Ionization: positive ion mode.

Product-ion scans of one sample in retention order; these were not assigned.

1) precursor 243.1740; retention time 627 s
81.0697;3 95.0853;4 105.0698;3 109.1010;4 119.0854;5 133.1009;4 145.1008;12 159.0802;3 159.1167;4 169.1013;4 173.0960;6 183.1173;5 185.1320;5 187.1112;4 201.1265;3 225.1279;3 225.1636;6 243.1740;100

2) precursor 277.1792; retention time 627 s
81.0698;4 93.0697;3 95.0853;6 107.0853;3 109.1012;4 119.0851;5 121.1011;4 147.1166;4 159.1167;4 161.0960;6 175.1114;3 179.1063;15 203.1063;4 217.1590;4 219.1378;3 221.1171;6 235.1689;98 277.1794;100

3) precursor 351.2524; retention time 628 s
81.0698;35 85.1011;44 93.0701;25 95.0852;31 105.0698;30 107.0852;52 109.1011;76 119.0854;26 121.1009;41 123.1166;28 133.1009;37 137.0960;26 145.1009;35 159.1167;44 163.1116;45 191.1071;29 197.0961;28 351.2498;100

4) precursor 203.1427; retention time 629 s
95.0853;2 105.0699;2 111.9679;1 119.0853;5 121.1009;1 133.1008;3 143.0855;2 145.1009;2 147.1163;2 157.1010;7 159.1164;2 161.0959;6 161.1319;3 170.1087;11 175.1114;1 185.0967;1 185.1321;28 203.1428;100

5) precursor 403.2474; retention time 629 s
81.0698;20 93.0697;22 95.0853;55 105.0698;24 107.0856;34 109.0646;19 109.1009;32 119.0853;27 121.1011;21 133.1011;68 135.0805;20 149.0957;23 151.0755;20 159.1167;17 161.1323;33 169.0857;26 385.2365;18 403.2442;100

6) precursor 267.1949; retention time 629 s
81.0700;71 93.0699;43 95.0854;94 98.9840;79 105.0698;55 107.0853;67 109.0646;42 109.1010;70 119.0854;63 123.1166;40 133.1010;74 147.0801;41 161.0959;46 175.1477;89 207.1738;100 217.1585;41 235.1687;100 267.1971;42

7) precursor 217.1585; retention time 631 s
80.9479;4 93.0697;1 105.0697;2 119.0855;4 133.1010;7 143.0854;2 147.0804;2 147.1167;2 157.1009;4 159.1164;4 161.0962;3 171.1165;5 173.1327;2 175.1117;3 175.1479;7 184.1245;12 199.1478;19 217.1585;100

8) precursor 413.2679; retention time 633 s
81.0699;24 83.0127;100 83.0492;26 95.0854;31 107.0854;31 109.1011;43 121.1010;25 123.0803;39 125.0959;92 135.1166;28 137.0960;41 139.0388;33 193.1585;41 203.1063;53 241.1220;32 247.1323;32 395.2553;24 413.2625;78

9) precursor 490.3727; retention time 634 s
86.0963;4 104.1068;100 132.1017;18 490.3727;91

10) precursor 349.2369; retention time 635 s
81.0698;29 85.1012;36 89.0596;58 93.0697;23 95.0854;36 105.0695;22 107.0854;38 109.1009;34 119.0855;31 121.1009;28 133.1008;26 135.0802;26 145.1012;26 147.1170;23 149.0960;27 317.2104;22 331.2258;32 349.2380;100

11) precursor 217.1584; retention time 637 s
119.0853;2 131.0853;1 133.1008;3 143.0852;2 145.1007;1 147.1169;1 156.0931;1 157.1009;5 159.1166;3 161.0959;3 170.1086;3 171.1165;18 173.1322;3 175.1116;1 175.1477;3 184.1244;2 199.1477;15 217.1584;100

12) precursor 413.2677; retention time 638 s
83.0127;46 83.0491;78 95.0854;32 107.0853;34 109.1010;75 111.0438;39 121.1010;39 123.0802;52 125.0958;33 135.1165;40 137.0959;35 139.0387;100 175.1115;37 201.1270;31 221.1167;35 223.0959;58 247.1322;96 413.2683;35

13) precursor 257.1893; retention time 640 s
95.0853;16 105.0697;24 107.0852;12 119.0852;12 123.0801;20 125.0958;12 131.0852;46 133.1009;36 135.1165;40 145.1009;36 159.1166;16 161.1322;20 171.1163;19 173.1321;100 187.1475;13 201.1268;18 215.1791;24 257.1892;70

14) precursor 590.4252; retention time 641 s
85.1012;23 89.0595;99 93.0697;20 107.0853;16 109.1009;29 119.0853;28 121.0643;47 121.1010;12 133.0857;100 135.0801;19 147.0801;20 149.0957;23 165.0909;29 177.1121;28 247.2049;11 291.2310;45 335.2569;23 573.3967;20

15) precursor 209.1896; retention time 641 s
81.0699;5 83.0492;3 85.1011;22 93.0697;6 95.0854;45 97.0646;4 97.1010;4 107.0853;12 109.1010;5 111.0802;21 113.0959;25 121.1010;7 125.0959;4 135.1165;3 139.1115;5 167.1429;3 191.1791;4 209.1896;100

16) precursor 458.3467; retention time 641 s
85.1011;26 87.0440;5 89.0596;88 93.0698;11 121.0646;76 133.0856;66 135.0801;5 147.0801;11 149.0959;5 165.0907;52 177.1120;10 209.1167;22 227.1269;7 247.2052;19 291.2309;22 315.1795;100 441.3203;26 447.3463;5

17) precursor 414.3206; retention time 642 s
83.0491;3 85.1011;22 89.0596;50 91.0540;3 93.0697;9 109.1009;3 119.0855;3 121.0646;69 133.0857;25 147.0802;7 165.0908;45 177.1120;7 183.1014;5 209.1168;12 247.2050;5 271.1534;100 291.2307;6 397.2947;8

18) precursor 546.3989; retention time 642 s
81.0698;18 85.1011;23 89.0596;100 93.0696;13 107.0853;18 119.0853;14 121.0646;56 133.0858;75 135.0803;17 147.0804;17 149.0954;23 165.0908;34 177.1117;15 209.1170;19 247.2061;16 291.2313;37 403.2320;18 529.3719;19

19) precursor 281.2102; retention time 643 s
81.0699;54 93.0697;56 95.0853;46 105.0697;45 107.0853;50 109.1010;26 119.0853;49 121.1010;37 133.1010;49 139.0751;29 147.0802;36 147.1165;38 161.0959;44 189.1634;73 221.1898;27 231.1740;38 249.1843;100 281.2113;48

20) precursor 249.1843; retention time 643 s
81.0698;13 91.0542;10 93.0697;22 95.0854;16 105.0696;18 107.0852;17 109.1011;14 119.0853;25 121.1011;17 133.1009;20 147.0802;11 147.1163;16 161.0960;17 175.1117;10 189.1636;26 193.1221;11 231.1743;17 249.1844;100

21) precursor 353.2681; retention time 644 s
81.0700;48 93.0697;33 95.0853;100 107.0853;62 109.1010;84 119.0853;34 121.1009;66 133.1010;28 135.1165;55 137.1324;44 149.1321;32 161.1320;49 165.0903;26 167.1066;37 191.1429;27 277.2163;28 317.2472;86 335.2578;63

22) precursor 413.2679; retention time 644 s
81.0698;19 83.0127;100 83.0492;18 95.0854;29 107.0854;28 109.1011;36 119.0853;19 121.1009;21 123.0801;32 125.0959;77 135.1165;25 137.0957;27 193.1584;28 203.1062;29 219.1014;64 247.1314;20 296.2943;21 413.2637;30

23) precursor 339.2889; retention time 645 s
81.0698;37 83.0856;23 93.0698;20 95.0854;56 97.1012;21 107.0855;33 109.1010;100 121.1009;41 123.1165;42 135.1166;21 137.0960;26 137.1326;20 147.1165;38 149.1326;25 151.1477;33 189.1270;30 221.1528;20 321.2781;75

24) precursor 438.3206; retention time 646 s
81.0699;29 87.0440;53 89.0596;31 103.0388;32 107.0855;32 109.1011;26 121.1011;29 135.1166;26 149.0233;27 161.1323;31 227.2001;37 283.2417;32 318.2787;34 343.2637;39 378.2997;33 402.2994;40 420.3098;100 438.3200;53

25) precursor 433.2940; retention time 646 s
79.0543;5 81.0699;10 83.0491;22 93.0697;8 95.0853;10 97.0646;14 105.0696;6 107.0853;8 109.1010;7 119.0853;8 121.1010;8 125.0595;20 133.1009;7 135.1165;10 143.0700;100 159.1166;6 175.1477;9 433.2954;7

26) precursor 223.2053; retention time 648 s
81.0699;13 85.1011;12 93.0698;4 95.0854;23 97.0647;4 107.0854;11 109.1010;28 111.0802;7 113.0959;14 121.1010;20 125.0959;5 129.1272;8 135.1166;6 165.1636;7 167.1428;18 181.1583;4 205.1948;11 223.2054;100

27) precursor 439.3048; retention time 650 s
81.0699;20 89.0596;10 93.0697;18 95.0490;45 95.0854;13 107.0854;13 109.0646;20 109.1011;100 121.1009;16 123.1166;13 133.1009;10 135.1167;13 137.0596;24 141.0907;16 151.1116;11 159.1167;16 169.0858;41 193.1585;17

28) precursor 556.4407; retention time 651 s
81.0699;5 85.1010;19 87.0441;4 89.0596;100 95.0853;5 97.1011;5 105.0699;10 107.0852;4 109.0648;5 117.0908;17 121.1008;4 131.0699;21 133.0858;58 169.1946;5 177.1120;17 371.2272;4 447.3452;5 539.4147;9

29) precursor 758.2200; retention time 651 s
91.0575;31 149.0448;17 167.0551;33 184.0730;14 221.0838;9 225.0431;16 239.0947;22 281.0489;12 285.0089;10 285.2415;12 299.0607;100 337.2726;7 344.9758;16 355.0701;13 359.0281;43 415.0361;14 429.0863;11 569.4550;11

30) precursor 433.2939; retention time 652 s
81.0698;39 83.0490;24 93.0698;31 95.0855;42 97.0648;26 105.0699;28 107.0854;58 109.0646;26 109.1010;32 119.0856;42 121.1011;26 125.0595;30 131.0851;26 133.1011;32 135.1164;22 143.0701;100 147.1166;23 433.2881;70

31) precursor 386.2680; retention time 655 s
105.0698;6 112.1119;17 119.0854;7 126.1276;6 133.1009;8 138.1275;57 145.1009;10 147.1166;8 161.0958;12 173.0960;6 180.1377;8 196.1693;23 208.1693;46 225.1274;5 236.2004;6 350.2470;13 368.2580;100 386.2662;13

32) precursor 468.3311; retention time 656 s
81.0699;12 83.0491;20 89.0597;9 93.0698;7 95.0854;15 97.0648;12 107.0853;8 109.1009;9 119.0851;9 121.1009;9 125.0596;13 133.1007;9 135.1165;13 143.0700;100 175.1480;12 273.2203;10 291.2313;10 433.2939;60

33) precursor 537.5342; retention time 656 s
281.2943;28 282.2783;100 299.3047;20 537.5344;5

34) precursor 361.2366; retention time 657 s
81.0699;100 85.0645;11 91.0539;24 93.0696;11 95.0855;20 99.0803;67 107.0853;13 109.1008;13 119.0854;23 121.1013;13 133.1008;10 145.1010;12 147.1160;12 157.1013;12 329.2090;12 343.2626;11 346.0569;20 361.2408;78

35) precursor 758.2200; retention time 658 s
91.0572;26 149.0447;15 167.0551;34 221.0842;8 225.0428;19 239.0944;23 281.0501;11 283.0296;4 285.0089;10 299.0607;100 341.0173;4 342.9970;4 344.9759;15 355.0693;13 359.0279;38 415.0362;13 429.0873;12 503.1058;5

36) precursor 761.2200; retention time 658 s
91.0574;55 149.0443;23 167.0551;64 168.0562;14 169.0518;14 225.0423;30 226.0435;16 239.0948;25 240.0959;17 286.0091;14 299.0606;100 300.0615;76 301.0585;70 302.0586;34 359.0272;23 360.0274;32 361.0254;31 362.0262;20

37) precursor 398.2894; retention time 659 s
85.1012;16 105.0697;2 109.1008;3 117.0544;100 121.0646;6 121.1008;3 133.0646;6 135.0798;4 149.0594;2 149.0959;12 165.0909;3 177.0908;11 255.1221;31

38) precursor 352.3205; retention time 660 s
81.0699;69 83.0856;32 93.0698;17 95.0854;67 97.1010;19 107.0855;17 109.1011;38 121.1010;16 123.1167;21 133.1011;8 135.1164;16 137.1318;9 149.1328;11 173.1319;8 307.2993;10 317.2839;23 335.2938;100 352.3232;21

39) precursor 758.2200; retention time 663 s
91.0572;28 149.0446;19 167.0551;36 221.0839;8 225.0425;20 239.0945;24 281.0500;12 283.0295;5 285.0088;11 299.0606;100 341.0177;4 342.9971;4 344.9758;16 355.0692;14 359.0279;40 415.0359;13 429.0879;12 503.1051;6

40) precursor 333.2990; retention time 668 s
85.1011;21 89.0596;100 107.0700;5 133.0856;18 151.0962;38

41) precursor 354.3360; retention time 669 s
81.0699;62 83.0855;83 95.0854;56 97.1010;100 103.0751;27 109.1011;42 111.1167;59 121.1011;19 123.1166;29 125.1324;22 135.1164;16 141.1271;24 147.1170;15 301.2886;16 309.3149;20 319.2986;49 337.3097;18 354.3360;37

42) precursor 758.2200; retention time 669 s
91.0572;28 149.0446;17 167.0551;34 221.0840;9 225.0426;20 239.0945;23 281.0500;12 283.0295;5 285.0088;11 299.0607;100 341.0167;4 342.9963;3 344.9759;15 355.0694;14 359.0279;38 415.0359;14 429.0879;12 503.1062;7

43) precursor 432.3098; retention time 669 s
95.0500;9 95.0864;8 98.0963;10 107.0853;8 109.1010;17 121.1011;10 133.1010;9 135.1165;8 147.0802;12 149.0961;7 149.1324;9 151.1115;9 159.1166;7 179.1426;11 192.1380;9 396.2894;18 414.2996;100 432.3099;66

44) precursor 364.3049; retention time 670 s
85.1011;6 87.0441;7 89.0597;11 103.0752;7 107.0699;3 117.0544;100 119.0702;5 133.0856;3 151.0962;5 179.0912;21 347.2795;3

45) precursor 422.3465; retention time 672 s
85.1012;8 87.0440;100 89.0596;15 103.0388;11 133.0855;5 151.0963;4 163.0962;6 191.0912;2

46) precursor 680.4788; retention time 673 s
81.0703;3 212.7998;3 327.0768;23 383.1385;32 439.2026;66 495.1946;4 495.2645;100 513.3948;3 521.2410;3 551.3269;57 552.0113;3 602.6144;4 607.3905;51 663.4539;23

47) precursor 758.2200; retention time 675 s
91.0572;31 149.0446;18 167.0551;38 221.0839;9 225.0426;22 239.0945;24 281.0500;11 283.0296;6 285.0089;11 299.0607;100 341.0172;3 342.9966;4 344.9760;17 355.0692;13 359.0280;37 415.0359;14 429.0881;10 503.1065;5

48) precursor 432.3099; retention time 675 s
95.0488;13 95.0850;14 98.0961;15 99.0802;14 107.0853;14 109.1012;24 119.0854;13 121.1010;14 127.0747;10 133.1007;11 149.1322;13 179.1429;14 192.1377;18 193.1218;13 320.2584;7 396.2888;21 414.2995;100 432.3099;58

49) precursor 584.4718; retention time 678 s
83.0857;5 85.1011;16 87.0440;3 89.0596;100 99.1172;3 117.0909;4 133.0858;48 177.1122;21 285.2775;5 329.3096;4 330.9292;3 447.3473;4 519.2709;4 567.4451;12

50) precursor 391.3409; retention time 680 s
83.0855;3 85.1011;14 89.0596;100 97.1010;4 107.0702;7 133.0857;33 151.0961;6 177.1120;6 195.1223;18 391.3420;4

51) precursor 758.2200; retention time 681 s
91.0574;31 149.0446;19 167.0552;37 221.0841;9 225.0426;23 239.0946;26 281.0502;12 283.0297;6 285.0089;13 299.0608;100 305.2104;5 341.0175;4 344.9759;17 355.0695;13 359.0280;38 415.0362;13 429.0883;11 503.1061;6

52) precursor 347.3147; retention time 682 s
85.1012;16 89.0596;100 91.9252;6 95.0857;4 97.1001;6 107.0694;5 109.1010;3 133.0855;19 151.0965;27

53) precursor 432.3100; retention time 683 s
93.0697;11 95.0854;9 98.0961;13 107.0852;13 109.1010;23 119.0855;9 121.1010;15 133.1012;7 135.1166;9 147.0803;14 149.0959;9 149.1322;9 151.1117;15 159.1166;8 179.1427;9 396.2883;23 414.2995;100 432.3101;58

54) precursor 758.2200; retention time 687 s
91.0574;33 149.0448;15 167.0553;39 221.0846;9 225.0428;22 239.0948;27 281.0500;11 283.0300;6 285.0090;13 299.0610;100 341.0179;4 342.9973;3 344.9762;17 355.0693;12 359.0284;39 415.0361;14 429.0882;10 503.1079;5

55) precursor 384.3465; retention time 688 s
81.0698;13 83.0856;33 85.1012;9 95.0855;20 97.1011;31 107.0856;10 109.1010;13 111.0803;10 111.1169;16 114.0914;16 121.1011;19 123.1167;10 125.0961;10 135.1165;19 149.1326;9 303.3041;25 321.3145;28 338.3412;100

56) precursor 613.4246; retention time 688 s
93.0696;38 95.0854;61 105.0697;57 107.0853;52 109.1011;72 119.0855;77 121.1013;50 131.0854;43 133.1010;81 135.1165;36 137.0960;36 145.1010;100 151.1121;35 157.1012;62 169.1017;42 171.1168;45 173.1321;35 209.1324;41

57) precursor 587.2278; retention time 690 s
109.1029;2 140.9153;2 246.8407;2 250.7830;2 327.9606;2 455.2217;11 482.2113;2 483.2183;11 484.2270;3 487.2108;3 496.1883;3 500.2172;2 511.2143;20 527.2086;14 543.2377;10 547.9822;2 587.2281;100

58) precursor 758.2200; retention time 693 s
91.0574;31 149.0449;14 167.0553;37 221.0839;8 225.0427;20 239.0947;27 281.0500;12 283.0303;6 285.0089;13 299.0610;100 341.0188;5 342.9973;5 344.9761;16 355.0696;15 359.0283;44 415.0365;16 429.0883;12 503.1068;6

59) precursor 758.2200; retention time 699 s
91.0575;25 149.0447;13 167.0555;35 221.0844;4 225.0425;19 227.0221;3 239.0954;22 281.0503;11 283.0301;3 285.0097;7 299.0612;100 344.9758;18 355.0708;10 359.0281;40 415.0371;7 429.0878;9 503.1046;7 624.8137;3

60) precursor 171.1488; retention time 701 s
83.0856;12 89.0709;75 171.1491;100

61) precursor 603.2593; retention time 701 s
264.0861;2 485.2341;11 493.2861;2 543.2390;22 603.2601;100

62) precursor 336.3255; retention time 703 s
81.0700;93 83.0856;54 93.0699;25 95.0855;100 97.1010;42 107.0855;26 109.1012;60 111.1169;17 121.1012;37 123.1168;37 133.1008;33 135.1167;29 137.1326;17 147.1168;20 175.1481;21 301.2878;44 319.2999;67 336.3261;33

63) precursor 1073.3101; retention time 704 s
91.0573;100 149.0447;17 167.0552;38 223.0631;15 225.0429;33 239.0948;15 268.9781;14 285.0092;96 286.0093;31 299.0610;86 300.0616;32 355.0698;100 356.0704;54 359.0282;76 360.0286;38 371.1015;15 429.0892;22 430.0890;17

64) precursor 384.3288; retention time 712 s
81.0699;77 83.0856;58 93.0697;20 95.0854;94 97.1010;41 109.1010;62 119.0853;17 121.1010;30 123.1166;33 133.1010;23 135.1165;29 147.1166;18 161.1324;19 175.1480;19 301.2883;39 319.2989;100 336.3255;51 384.3290;32

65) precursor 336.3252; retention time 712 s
81.0700;88 83.0855;62 93.0696;24 95.0854;100 97.1011;57 107.0854;28 109.1009;72 111.1167;21 121.1008;29 123.1165;30 133.1010;28 135.1165;31 147.1165;23 149.1326;10 161.1320;19 301.2876;40 319.2987;76 336.3266;38

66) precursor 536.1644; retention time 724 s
91.0573;13 149.0447;14 167.0551;32 221.0845;3 223.0627;3 225.0426;6 239.0947;8 281.0499;12 283.0300;6 299.0608;100 344.9756;19 359.0276;8 415.0357;11 503.1065;3

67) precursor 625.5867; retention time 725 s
307.3097;35 308.2938;100 325.3206;22 589.5660;25

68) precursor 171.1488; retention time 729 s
83.0855;12 89.0708;76 171.1489;100

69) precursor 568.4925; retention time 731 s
81.0698;4 83.0855;7 90.0548;100 95.0852;5 97.1011;5 121.1009;6 135.1165;4 237.2214;12 266.2465;5 294.2430;2 326.2683;39 344.2789;18

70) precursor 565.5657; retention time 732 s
281.2943;29 282.2783;99 299.3048;19 309.3254;28 310.3094;100 327.3364;19 565.5651;12

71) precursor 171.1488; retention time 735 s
83.0855;11 89.0708;72 171.1488;100

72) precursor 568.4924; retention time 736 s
81.0698;4 83.0855;7 90.0548;100 95.0854;4 97.1009;6 121.1011;6 135.1165;5 237.2212;12 266.2475;3 294.2420;4 326.2682;44 344.2791;18

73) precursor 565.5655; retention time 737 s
281.2943;34 282.2784;95 299.3048;22 309.3253;29 310.3094;100 327.3362;23 565.5652;15

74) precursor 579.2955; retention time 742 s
407.2224;13 421.2387;15 422.2456;12 435.2551;2 450.2773;3 463.2141;3 475.2112;5 476.2176;7 477.2279;8 489.2234;4 504.2507;7 507.2390;3 508.2824;7 521.2518;4 536.2752;5 547.2691;3 564.2726;97 579.2959;100
